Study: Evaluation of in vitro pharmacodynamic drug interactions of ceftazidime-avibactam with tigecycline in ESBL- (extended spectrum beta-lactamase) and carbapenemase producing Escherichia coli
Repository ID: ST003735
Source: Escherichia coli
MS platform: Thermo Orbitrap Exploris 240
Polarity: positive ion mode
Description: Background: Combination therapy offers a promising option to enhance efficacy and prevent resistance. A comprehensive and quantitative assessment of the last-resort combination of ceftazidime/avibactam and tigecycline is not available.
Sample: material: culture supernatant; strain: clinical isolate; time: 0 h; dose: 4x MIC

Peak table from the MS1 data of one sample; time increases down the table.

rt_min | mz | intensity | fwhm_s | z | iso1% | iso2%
12.12 | 182.0923 | 1.1e6 | 7 | 1 | 12 | -
12.17 | 472.2762 | 8.3e6 | 11 | 1 | 21 | 3
12.17 | 303.2024 | 6.1e6 | 7 | 1 | 13 | -
12.17 | 136.5894 | 1.0e6 | 5 | - | - | -
12.17 | 586.3187 | 7.5e5 | 7 | 1 | 25 | -
12.19 | 558.2512 | 8.5e5 | 7 | 1 | 30 | -
12.20 | 118.0861 | 6.2e6 | 18 | - | - | -
12.22 | 347.2286 | 7.4e6 | 9 | 1 | 17 | -
12.22 | 449.1875 | 7.7e5 | 7 | 1 | 17 | -
12.23 | 317.2180 | 3.8e6 | 7 | 1 | 17 | -
12.23 | 373.1715 | 1.4e6 | 7 | 1 | 20 | -
12.23 | 328.1851 | 9.7e5 | 7 | 2 | 29 | -
12.23 | 424.1824 | 7.9e5 | 9 | 1 | 24 | -
12.25 | 436.2079 | 2.6e6 | 12 | 2 | 49 | -
12.25 | 446.2606 | 1.1e6 | 18 | 1 | 22 | -
12.25 | 333.2126 | 6.8e5 | 6 | - | - | -
12.26 | 120.0654 | 3.8e6 | 26 | - | - | -
12.29 | 275.1843 | 7.2e6 | 8 | 1 | 11 | -
12.29 | 118.0861 | 5.5e6 | 5 | - | - | -
12.29 | 400.2300 | 3.7e6 | 8 | 1 | 18 | -
12.29 | 217.0817 | 1.7e6 | 6 | 1 | 12 | -
12.29 | 72.0794 | 1.0e6 | 8 | - | - | -
12.29 | 257.0745 | 7.7e5 | 7 | - | - | -
12.31 | 547.3667 | 4.5e6 | 6 | 1 | 25 | -
12.31 | 68.5472 | 9.1e5 | 8 | - | - | -
12.31 | 296.1687 | 7.4e5 | 8 | - | - | -
12.31 | 175.1188 | 7.1e5 | 8 | - | - | -
12.33 | 90.0548 | 4.5e6 | 9 | - | - | -
12.34 | 166.0861 | 7.5e6 | 22 | - | - | -
12.34 | 404.2025 | 9.0e5 | 8 | - | - | -
12.34 | 274.2508 | 7.0e5 | 6 | - | - | -
12.34 | 274.1271 | 6.4e5 | 7 | - | - | -
12.36 | 322.1870 | 6.7e6 | 6 | 1 | 14 | -
12.36 | 193.0818 | 3.3e6 | 6 | 1 | 7 | -
12.36 | 561.7798 | 8.3e5 | 9 | - | - | -
12.37 | 407.2287 | 4.0e6 | 6 | 1 | 22 | -
12.37 | 695.3404 | 2.0e6 | 15 | 2 | 77 | -
12.37 | 170.0923 | 6.7e5 | 7 | - | - | -
12.39 | 150.0582 | 4.1e6 | 12 | - | - | -
12.39 | 365.1850 | 1.1e6 | 6 | 1 | 17 | -
12.39 | 421.1860 | 9.0e5 | 6 | 1 | 21 | -
12.40 | 156.0766 | 6.3e6 | 8 | - | - | -
12.42 | 267.1338 | 4.2e6 | 6 | 1 | 14 | -
12.42 | 460.3127 | 3.0e6 | 7 | 1 | 22 | -
12.42 | 525.7695 | 6.4e5 | 16 | 1 | 19 | -
12.43 | 86.0963 | 6.0e6 | 6 | - | - | -
12.43 | 542.2563 | 1.3e6 | 6 | 1 | 27 | -
12.43 | 767.4033 | 8.0e5 | 8 | 1 | 33 | -
12.45 | 362.1556 | 3.3e6 | 6 | 1 | 19 | -
12.45 | 241.0818 | 1.2e6 | 6 | - | - | -
12.45 | 226.1549 | 9.5e5 | 7 | - | - | -
12.45 | 299.0846 | 9.4e5 | 6 | 1 | 12 | -
12.45 | 553.1982 | 7.4e5 | 5 | - | - | -
12.46 | 118.0861 | 5.8e6 | 10 | - | - | -
12.46 | 90.0548 | 4.2e6 | 6 | - | - | -
12.46 | 497.2588 | 1.9e6 | 10 | 2 | 33 | -
12.46 | 161.1283 | 9.5e5 | 6 | - | - | -
12.46 | 88.0392 | 7.7e5 | 12 | - | - | -
12.46 | 429.2453 | 7.6e5 | 12 | - | - | -
12.46 | 339.1788 | 7.0e5 | 6 | - | - | -
12.48 | 176.0552 | 2.9e6 | 8 | 1 | 7 | -
12.48 | 278.6635 | 2.1e6 | 8 | 2 | 29 | -
12.48 | 431.1882 | 7.2e5 | 6 | 1 | 18 | -
12.48 | 122.0792 | 6.6e5 | 12 | - | - | -
12.49 | 227.1137 | 1.8e6 | 8 | 1 | 13 | -
12.49 | 267.1581 | 7.7e5 | 12 | - | - | -
12.51 | 175.1188 | 4.0e6 | 5 | 1 | 9 | -
12.51 | 273.1687 | 2.0e6 | 5 | - | - | -
12.51 | 137.0910 | 2.0e6 | 5 | - | - | -
12.51 | 133.5841 | 1.1e6 | 10 | - | - | -
12.53 | 294.1809 | 3.6e6 | 7 | 1 | 17 | -
12.53 | 378.1505 | 2.2e6 | 6 | 1 | 15 | -
12.53 | 191.0662 | 2.0e6 | 6 | 1 | 6 | -
12.54 | 562.2777 | 1.1e6 | 15 | 1 | 22 | -
12.56 | 118.0861 | 5.6e6 | 9 | - | - | -
12.56 | 228.1705 | 3.1e6 | 8 | 1 | 12 | -
12.56 | 372.2239 | 2.9e6 | 11 | - | - | -
12.56 | 247.1786 | 2.3e6 | 6 | 1 | 7 | 5
12.56 | 382.1720 | 7.6e5 | 15 | - | - | -
12.56 | 355.1245 | 6.6e5 | 6 | - | - | -
12.57 | 90.0548 | 4.5e6 | 7 | - | - | -
12.57 | 150.0582 | 4.3e6 | 36 | - | - | -
12.57 | 403.2297 | 1.1e6 | 7 | 1 | 17 | -
12.57 | 72.0794 | 9.7e5 | 7 | - | - | -
12.57 | 147.1127 | 8.9e5 | 15 | - | - | -
12.57 | 129.1021 | 7.3e5 | 13 | - | - | -
12.59 | 217.0818 | 5.2e6 | 6 | 1 | 8 | -
12.59 | 235.0924 | 3.1e6 | 6 | - | - | -
12.59 | 517.7721 | 1.9e6 | 8 | 2 | 58 | -
12.59 | 348.1399 | 1.1e6 | 6 | 1 | 10 | -
12.60 | 404.2025 | 2.6e6 | 6 | 1 | 22 | -
12.60 | 303.2024 | 1.1e6 | 7 | 1 | 14 | -
12.60 | 360.1399 | 8.5e5 | 5 | - | - | -
12.60 | 562.7790 | 7.3e5 | 12 | - | - | -
12.62 | 213.1345 | 7.9e6 | 5 | - | - | -
12.62 | 361.2079 | 6.9e6 | 6 | 1 | 15 | -
12.62 | 148.0603 | 9.3e5 | 43 | - | - | -
12.63 | 90.0548 | 4.5e6 | 6 | - | - | -
12.65 | 373.1716 | 8.2e5 | 6 | 1 | 20 | -
12.66 | 192.0865 | 1.7e6 | 8 | 1 | 10 | -
12.66 | 334.1795 | 1.5e6 | 10 | 2 | 31 | -
12.68 | 118.0861 | 5.4e6 | 7 | - | - | -
12.68 | 532.2671 | 9.9e5 | 9 | 2 | 60 | -
12.68 | 727.8881 | 8.2e5 | 15 | - | - | -
12.68 | 314.1709 | 7.9e5 | 8 | 1 | 16 | -
12.68 | 386.2396 | 6.6e5 | 8 | 1 | 17 | -
12.69 | 157.1083 | 1.2e6 | 6 | - | - | -
12.71 | 402.1869 | 6.7e6 | 9 | 1 | 20 | 3
12.71 | 425.2617 | 2.9e6 | 11 | 1 | 21 | -
12.71 | 395.2036 | 1.4e6 | 6 | 1 | 17 | -
12.71 | 483.2433 | 8.1e5 | 18 | 2 | 42 | -
12.71 | 519.2593 | 7.8e5 | 14 | 2 | 53 | -
12.72 | 188.1756 | 1.1e6 | 8 | - | - | -
12.72 | 728.3896 | 6.4e5 | 13 | 2 | 47 | -
12.74 | 375.2236 | 6.4e6 | 10 | 1 | 20 | 2
12.74 | 386.1321 | 8.8e5 | 10 | - | - | -
12.76 | 411.2236 | 5.1e6 | 9 | 1 | 23 | -
12.76 | 72.0806 | 3.3e6 | 6 | - | - | -
12.76 | 244.1736 | 1.7e6 | 8 | - | - | -
12.76 | 122.5862 | 1.5e6 | 4 | - | - | -
12.76 | 244.1759 | 8.7e5 | 6 | - | - | -
12.77 | 84.0806 | 6.5e5 | 4 | - | - | -
12.77 | 625.8090 | 6.5e5 | 9 | 2 | 59 | -
12.79 | 166.0861 | 6.6e6 | 4 | - | - | -
12.79 | 226.1549 | 4.4e6 | 7 | 1 | 11 | -
12.79 | 245.1628 | 2.6e6 | 6 | 1 | 7 | 8
12.79 | 70.0638 | 1.5e6 | 6 | - | - | -
12.79 | 506.2451 | 1.3e6 | 6 | 1 | 21 | -
12.80 | 333.2129 | 5.7e6 | 8 | 1 | 14 | -
12.80 | 72.0806 | 3.2e6 | 4 | - | - | -
12.80 | 407.1956 | 2.1e6 | 8 | 1 | 22 | -
12.80 | 235.0924 | 1.5e6 | 9 | 1 | 11 | -
12.80 | 415.2186 | 1.0e6 | 7 | 1 | 24 | -
12.80 | 303.1119 | 8.5e5 | 8 | - | - | -
12.82 | 86.0963 | 5.9e6 | 31 | - | - | -
12.82 | 118.0861 | 5.3e6 | 7 | - | - | -
12.82 | 90.0548 | 4.3e6 | 8 | - | - | -
12.82 | 120.0654 | 3.6e6 | 20 | - | - | -
12.82 | 421.1862 | 1.8e6 | 7 | 1 | 19 | -
12.82 | 271.1035 | 8.1e5 | 6 | - | - | -
12.82 | 262.1395 | 8.0e5 | 7 | 1 | 21 | -
12.83 | 106.0497 | 1.5e6 | 70 | - | - | -
12.83 | 267.1086 | 1.3e6 | 8 | 1 | 11 | -
12.85 | 367.1973 | 1.7e6 | 6 | 1 | 22 | -
12.85 | 212.0665 | 1.3e6 | 7 | 1 | 10 | -
12.85 | 532.2832 | 7.9e5 | 7 | 1 | 18 | -
12.85 | 590.7881 | 7.3e5 | 9 | 2 | 42 | -
12.88 | 90.0548 | 4.0e6 | 4 | - | - | -
12.91 | 166.0861 | 7.0e6 | 52 | - | - | -
12.91 | 245.0766 | 1.4e6 | 6 | 1 | 11 | -
12.93 | 386.2144 | 1.8e6 | 6 | 1 | 16 | -
12.93 | 374.2144 | 1.2e6 | 6 | 1 | 11 | -
12.93 | 416.7478 | 6.3e5 | 9 | 2 | 44 | -
12.94 | 310.1871 | 3.9e6 | 5 | 1 | 13 | -
12.94 | 311.1234 | 1.4e6 | 6 | 1 | 17 | -
12.96 | 285.2031 | 1.7e6 | 6 | - | - | -
12.96 | 227.1137 | 1.4e6 | 6 | - | - | -
12.96 | 221.0766 | 1.0e6 | 7 | - | - | -
12.96 | 278.1530 | 6.5e5 | 6 | - | - | -
12.99 | 399.2380 | 2.2e6 | 9 | 1 | 15 | -
12.99 | 364.1348 | 8.2e5 | 7 | - | - | -
13.00 | 175.1226 | 4.3e6 | 9 | 1 | 5 | 61
13.00 | 157.1082 | 2.3e6 | 7 | 1 | 5 | -
13.00 | 130.0973 | 1.9e6 | 8 | - | - | -
13.00 | 60.0555 | 8.6e5 | 5 | - | - | -
13.00 | 112.0868 | 7.1e5 | 8 | - | - | -
13.00 | 228.4169 | 6.5e5 | 7 | - | - | -
13.02 | 523.3415 | 6.5e6 | 6 | 1 | 19 | -
13.02 | 70.0650 | 5.5e6 | 51 | - | - | -
13.02 | 175.1135 | 5.0e6 | 7 | 1 | 8 | 13
13.02 | 697.4527 | 2.3e6 | 6 | 1 | 25 | -
13.02 | 175.1500 | 2.1e6 | 6 | - | - | -
13.02 | 175.1252 | 2.0e6 | 6 | 1 | 11 | 53
13.02 | 175.1094 | 1.4e6 | 6 | - | - | -
13.02 | 175.1265 | 1.2e6 | 8 | - | - | -
13.02 | 197.1006 | 1.1e6 | 9 | - | - | -
13.02 | 180.1353 | 1.0e6 | 6 | - | - | -
13.02 | 355.2503 | 1.0e6 | 6 | - | - | -
13.02 | 175.0884 | 9.6e5 | 8 | 1 | 17 | -
13.02 | 175.1108 | 9.6e5 | 8 | - | - | -
13.02 | 512.2931 | 8.0e5 | 7 | 1 | 31 | -
13.02 | 175.1292 | 7.9e5 | 6 | - | - | -
13.03 | 333.2129 | 8.3e6 | 11 | 1 | 15 | -
13.03 | 175.1147 | 5.0e6 | 6 | 1 | 8 | 13
13.03 | 175.0854 | 1.1e6 | 8 | 1 | 16 | -
13.05 | 175.0864 | 1.3e6 | 9 | 1 | 13 | -
13.05 | 175.1077 | 8.8e5 | 6 | - | - | -
13.06 | 72.0806 | 3.7e6 | 9 | - | - | -
13.08 | 175.1503 | 9.9e5 | 5 | - | - | -
13.10 | 188.1755 | 7.0e6 | 6 | 1 | 9 | -
13.10 | 633.3380 | 6.8e5 | 5 | 2 | 56 | -
13.11 | 285.0843 | 1.5e6 | 8 | 1 | 10 | -
13.11 | 201.1106 | 8.5e5 | 6 | - | - | -
13.11 | 416.2248 | 7.9e5 | 12 | - | - | -
13.13 | 401.2140 | 1.1e6 | 6 | 1 | 15 | -
13.13 | 131.1289 | 1.0e6 | 4 | - | - | -
13.16 | 416.1661 | 1.5e6 | 6 | 1 | 20 | -
13.16 | 479.7236 | 7.0e5 | 7 | 2 | 59 | -
13.17 | 150.0581 | 3.9e6 | 4 | - | - | -
13.17 | 303.1119 | 1.8e6 | 6 | 1 | 12 | -
13.17 | 311.1732 | 9.7e5 | 6 | - | - | -
13.19 | 244.1653 | 4.4e6 | 18 | - | - | -
13.19 | 70.0650 | 4.2e6 | 4 | - | - | -
13.19 | 72.0806 | 3.6e6 | 16 | - | - | -
13.20 | 130.0857 | 7.3e6 | 4 | - | - | -
13.20 | 131.1289 | 5.1e6 | 5 | 1 | 4 | -
13.20 | 148.1153 | 1.5e6 | 6 | - | - | -
13.20 | 256.6449 | 7.6e5 | 6 | - | - | -
13.22 | 131.0892 | 2.1e6 | 6 | - | - | -
13.22 | 512.2822 | 1.3e6 | 8 | 1 | 23 | -
13.23 | 147.0875 | 1.2e6 | 5 | - | - | -
13.23 | 258.1943 | 7.5e5 | 4 | - | - | -
13.23 | 240.1705 | 6.3e5 | 5 | - | - | -
13.25 | 147.1082 | 3.7e6 | 3 | 1 | 9 | -
13.25 | 157.1082 | 1.7e6 | 5 | - | - | -
13.25 | 213.0980 | 1.7e6 | 6 | 1 | 13 | -
13.25 | 272.1715 | 1.5e6 | 18 | - | - | -
13.25 | 147.1379 | 1.4e6 | 7 | - | - | -
13.25 | 494.3079 | 8.7e5 | 7 | - | - | -
13.25 | 501.3753 | 8.4e5 | 4 | - | - | -
13.25 | 313.2091 | 6.8e5 | 4 | - | - | -
13.26 | 346.2081 | 2.2e6 | 8 | 1 | 17 | -
13.26 | 136.1062 | 1.6e6 | 9 | - | - | -
13.26 | 477.2701 | 8.3e5 | 6 | - | - | -
13.26 | 284.1714 | 6.5e5 | 12 | - | - | -
13.28 | 397.2554 | 8.2e5 | 7 | - | - | -
13.28 | 249.0715 | 8.0e5 | 7 | - | - | -
13.28 | 131.0831 | 7.6e5 | 8 | - | - | -
13.28 | 286.1506 | 6.6e5 | 8 | - | - | -
13.29 | 153.1327 | 7.2e6 | 9 | - | - | -
13.29 | 173.1283 | 1.7e6 | 12 | - | - | -
13.29 | 269.1493 | 1.5e6 | 9 | 1 | 20 | -
13.29 | 228.4163 | 7.0e5 | 11 | - | - | -
13.31 | 147.1086 | 5.8e6 | 7 | - | - | -
13.31 | 147.1164 | 5.2e6 | 8 | 1 | 4 | 51
13.31 | 147.1157 | 4.8e6 | 10 | 1 | 5 | 55
13.31 | 147.0881 | 2.1e6 | 9 | - | - | -
13.31 | 130.0892 | 1.6e6 | 8 | - | - | -
13.31 | 130.0899 | 1.6e6 | 5 | - | - | -
13.31 | 101.1072 | 1.6e6 | 9 | - | - | -
13.31 | 542.2925 | 1.5e6 | 9 | 1 | 30 | -
13.31 | 147.1053 | 1.3e6 | 7 | - | - | -
13.31 | 130.1054 | 1.2e6 | 7 | - | - | -
13.31 | 147.1604 | 8.1e5 | 9 | - | - | -
13.31 | 317.1929 | 7.3e5 | 8 | - | - | -
13.33 | 439.2182 | 4.2e6 | 6 | 1 | 21 | -
13.33 | 373.2079 | 7.3e5 | 6 | - | - | -
13.34 | 147.1176 | 3.2e6 | 9 | 1 | 7 | 83
13.34 | 358.2081 | 1.6e6 | 12 | - | - | -
13.36 | 225.1265 | 4.9e6 | 12 | 1 | 11 | 5
13.36 | 70.0650 | 4.4e6 | 6 | - | - | -
13.36 | 290.1456 | 3.9e6 | 6 | 1 | 14 | -
13.36 | 277.1391 | 2.7e6 | 6 | 1 | 12 | -
13.36 | 371.2318 | 1.4e6 | 12 | - | - | -
13.36 | 396.2364 | 1.4e6 | 6 | 2 | 29 | -
13.37 | 459.2671 | 7.2e5 | 6 | - | - | -
13.39 | 333.2129 | 5.2e6 | 7 | 1 | 18 | -
13.39 | 375.2235 | 4.5e6 | 7 | 1 | 18 | -
13.39 | 569.7772 | 8.4e5 | 25 | 1 | 28 | -
13.40 | 86.0963 | 7.8e6 | 4 | 1 | 7 | -
13.40 | 490.2502 | 3.7e6 | 6 | 1 | 23 | 4
13.40 | 557.3034 | 2.7e6 | 8 | 1 | 27 | 8
13.40 | 695.3275 | 1.2e6 | 14 | 1 | 36 | -
13.42 | 507.2774 | 3.4e6 | 10 | 2 | 50 | -
13.42 | 103.1228 | 1.5e6 | 9 | - | - | -
13.42 | 147.1094 | 1.4e6 | 4 | - | - | -
13.42 | 331.2085 | 1.3e6 | 8 | 1 | 15 | -
13.43 | 285.2030 | 4.6e6 | 8 | 1 | 12 | -
13.43 | 218.1497 | 3.2e6 | 7 | 1 | 10 | -
13.43 | 388.2187 | 7.2e5 | 11 | - | - | -
13.46 | 143.1052 | 1.1e6 | 6 | - | - | -
13.46 | 662.3115 | 6.7e5 | 20 | 1 | 30 | -
13.48 | 249.0451 | 1.8e6 | 7 | - | - | -
13.48 | 241.0309 | 9.6e5 | 7 | - | - | -
13.48 | 258.1446 | 9.5e5 | 7 | 1 | 12 | -
13.48 | 695.8292 | 8.4e5 | 15 | - | - | -
13.48 | 278.6509 | 7.6e5 | 8 | 2 | 21 | -
13.50 | 245.0380 | 1.3e6 | 7 | - | - | -
13.51 | 304.1612 | 2.2e6 | 6 | 1 | 12 | -
13.51 | 304.1742 | 8.4e5 | 6 | - | - | -
13.56 | 72.0806 | 3.4e6 | 14 | - | - | -
13.56 | 690.3119 | 1.4e6 | 11 | 2 | 55 | -
13.56 | 74.0599 | 1.1e6 | 41 | - | - | -
13.56 | 526.2432 | 8.3e5 | 9 | 2 | 44 | -
13.57 | 213.0981 | 7.3e6 | 6 | 1 | 8 | -
13.57 | 120.0654 | 3.1e6 | 15 | - | - | -
13.57 | 555.2768 | 1.1e6 | 8 | 1 | 27 | -
13.59 | 251.1915 | 7.4e5 | 8 | 2 | 26 | -
13.60 | 397.2556 | 2.8e6 | 10 | 1 | 19 | -
13.60 | 243.1087 | 1.5e6 | 9 | 1 | 9 | -
13.60 | 289.1868 | 8.0e5 | 9 | 1 | 15 | -
13.62 | 290.1457 | 1.4e6 | 6 | 1 | 12 | -
13.62 | 427.7092 | 1.1e6 | 12 | 2 | 44 | -
13.62 | 501.3755 | 1.0e6 | 12 | - | - | -
13.63 | 118.0861 | 5.2e6 | 37 | - | - | -
13.63 | 277.1392 | 1.3e6 | 6 | 1 | 13 | -
13.63 | 409.7526 | 6.3e5 | 8 | 2 | 33 | -
13.65 | 360.1988 | 8.5e5 | 7 | 1 | 17 | -
13.67 | 90.0548 | 4.2e6 | 9 | - | - | -
13.67 | 354.1770 | 1.0e6 | 6 | 1 | 16 | -
13.67 | 247.1533 | 8.0e5 | 7 | - | - | -
13.68 | 276.1554 | 2.1e6 | 6 | 1 | 9 | -
13.71 | 84.0806 | 1.8e6 | 7 | - | - | -
13.73 | 70.0650 | 7.6e6 | 19 | 1 | 4 | -
13.73 | 490.2503 | 2.3e6 | 6 | 1 | 23 | -
13.73 | 134.1003 | 2.0e6 | 6 | 1 | 8 | -
13.74 | 301.2231 | 3.3e6 | 16 | 1 | 14 | -
13.74 | 117.0738 | 2.7e6 | 45 | 1 | 7 | -
13.74 | 240.1706 | 8.2e5 | 9 | 1 | 17 | -
13.76 | 262.1395 | 3.6e6 | 6 | 1 | 12 | -
13.76 | 258.1943 | 8.9e5 | 7 | 1 | 14 | -
13.77 | 166.0861 | 6.3e6 | 7 | - | - | -
13.77 | 129.1021 | 4.9e6 | 10 | - | - | -
13.77 | 257.2039 | 6.3e5 | 6 | - | - | -
13.79 | 588.4071 | 2.8e6 | 9 | 1 | 29 | 7
13.79 | 294.7073 | 2.7e6 | 8 | 2 | 26 | -
13.82 | 275.1712 | 7.2e6 | 7 | 1 | 16 | -
13.82 | 90.0548 | 4.0e6 | 6 | - | - | -
13.82 | 72.0806 | 3.3e6 | 9 | - | - | -
13.82 | 84.0807 | 1.6e6 | 6 | - | - | -
13.83 | 450.7119 | 8.0e5 | 7 | 2 | 40 | -
13.83 | 266.1660 | 6.3e5 | 7 | 2 | 31 | -
13.85 | 243.1086 | 2.0e6 | 7 | 1 | 9 | -
13.85 | 577.7747 | 8.0e5 | 10 | 2 | 60 | -
13.86 | 118.0861 | 5.3e6 | 8 | - | - | -
13.86 | 425.2616 | 4.0e6 | 10 | 1 | 17 | -
13.86 | 277.1635 | 9.0e5 | 10 | - | - | -
13.88 | 213.1346 | 1.1e6 | 10 | 2 | 20 | -
13.88 | 425.2139 | 8.4e5 | 6 | 1 | 23 | -
13.90 | 218.1567 | 8.3e5 | 14 | - | - | -
13.91 | 690.3118 | 2.7e6 | 14 | 1 | 28 | -
13.91 | 467.7056 | 7.5e5 | 7 | 2 | 32 | -
13.93 | 200.1392 | 2.1e6 | 7 | 1 | 12 | -
13.93 | 219.1471 | 1.1e6 | 12 | 1 | 13 | -
13.94 | 118.0861 | 5.4e6 | 15 | - | - | -
13.94 | 360.1987 | 1.3e6 | 7 | 1 | 13 | -
13.94 | 74.0599 | 1.0e6 | 5 | - | - | -
13.96 | 690.8132 | 2.2e6 | 11 | 1 | 12 | -
13.97 | 150.0581 | 3.7e6 | 5 | - | - | -
13.97 | 479.2225 | 6.8e5 | 6 | 2 | 49 | -
13.99 | 120.0654 | 3.2e6 | 15 | - | - | -
13.99 | 72.0807 | 3.1e6 | 3 | - | - | -
13.99 | 201.1232 | 2.0e6 | 5 | - | - | -
13.99 | 129.1021 | 1.8e6 | 6 | - | - | -
14.08 | 166.0861 | 6.6e6 | 14 | - | - | -
14.08 | 294.1480 | 5.5e6 | 9 | 1 | 12 | 4
14.08 | 86.0963 | 5.4e6 | 10 | - | - | -
14.08 | 72.0806 | 3.0e6 | 7 | - | - | -
14.08 | 120.0654 | 3.0e6 | 8 | - | - | -
14.10 | 334.1607 | 9.4e5 | 6 | 1 | 14 | -
14.11 | 489.2413 | 7.3e5 | 5 | - | - | -
14.11 | 230.1497 | 6.7e5 | 14 | - | - | -
14.13 | 90.0548 | 3.9e6 | 14 | - | - | -
14.13 | 150.0582 | 3.7e6 | 12 | - | - | -
14.13 | 72.0807 | 3.6e6 | 16 | - | - | -
14.13 | 393.1986 | 6.6e5 | 7 | 2 | 47 | -
14.14 | 120.0654 | 3.2e6 | 6 | - | - | -
14.14 | 371.0250 | 1.3e6 | 7 | - | - | -
14.14 | 290.1457 | 1.1e6 | 5 | 1 | 11 | -
14.14 | 74.0599 | 1.0e6 | 14 | - | - | -
14.14 | 405.2089 | 7.4e5 | 6 | - | - | -
14.16 | 186.0161 | 8.0e6 | 10 | 1 | 4 | 1
14.16 | 88.0392 | 2.8e6 | 11 | 1 | 3 | -
14.16 | 503.3184 | 7.9e5 | 7 | 1 | 25 | -
14.16 | 256.6450 | 7.5e5 | 7 | - | - | -
14.16 | 192.0865 | 7.2e5 | 14 | - | - | -
14.16 | 252.1630 | 6.8e5 | 8 | 2 | 25 | -
14.17 | 512.2823 | 7.5e5 | 8 | - | - | -
14.20 | 361.1829 | 3.5e6 | 6 | 1 | 15 | 3
14.20 | 425.2142 | 2.9e6 | 6 | 1 | 21 | -
14.20 | 333.1403 | 1.5e6 | 6 | 1 | 15 | -
14.20 | 275.1713 | 9.4e5 | 6 | - | - | -
14.20 | 303.1773 | 8.3e5 | 7 | 1 | 11 | -
14.22 | 262.1509 | 7.6e6 | 6 | 1 | 10 | -
14.23 | 262.1397 | 2.0e6 | 6 | 1 | 13 | -
14.23 | 163.1076 | 1.2e6 | 3 | - | - | -
14.23 | 532.2723 | 7.3e5 | 6 | 1 | 20 | -
14.26 | 130.0861 | 3.8e6 | 10 | - | - | -
14.26 | 222.6556 | 7.1e5 | 9 | 2 | 22 | -
14.28 | 287.1235 | 7.9e6 | 6 | 1 | 14 | 2
14.28 | 718.8647 | 2.1e6 | 14 | 2 | 84 | -
14.28 | 573.2985 | 1.6e6 | 6 | 1 | 29 | -
14.28 | 173.1283 | 1.6e6 | 7 | 1 | 11 | -
14.28 | 609.2606 | 1.1e6 | 6 | 1 | 29 | -
14.29 | 163.1076 | 4.6e6 | 6 | 1 | 7 | -
14.29 | 333.1879 | 1.1e6 | 7 | 1 | 17 | 12
14.29 | 145.0970 | 7.7e5 | 6 | - | - | -
14.29 | 719.8677 | 6.5e5 | 13 | - | - | -
14.31 | 261.1556 | 9.6e5 | 6 | - | - | -
14.31 | 318.2133 | 9.1e5 | 6 | 1 | 16 | -
14.33 | 86.0963 | 6.3e6 | 25 | - | - | -
14.33 | 150.0582 | 4.0e6 | 14 | - | - | -
14.33 | 338.1821 | 3.8e6 | 6 | 1 | 15 | 3
14.33 | 84.0806 | 1.4e6 | 9 | 1 | 7 | -
14.33 | 106.0497 | 1.1e6 | 58 | - | - | -
14.34 | 258.1447 | 2.0e6 | 6 | 1 | 12 | -
14.34 | 275.2075 | 7.3e5 | 21 | 1 | 18 | -
14.34 | 494.3082 | 7.3e5 | 15 | 1 | 37 | -
14.36 | 120.0654 | 3.0e6 | 10 | - | - | -
14.36 | 285.1654 | 2.1e6 | 7 | 1 | 10 | -
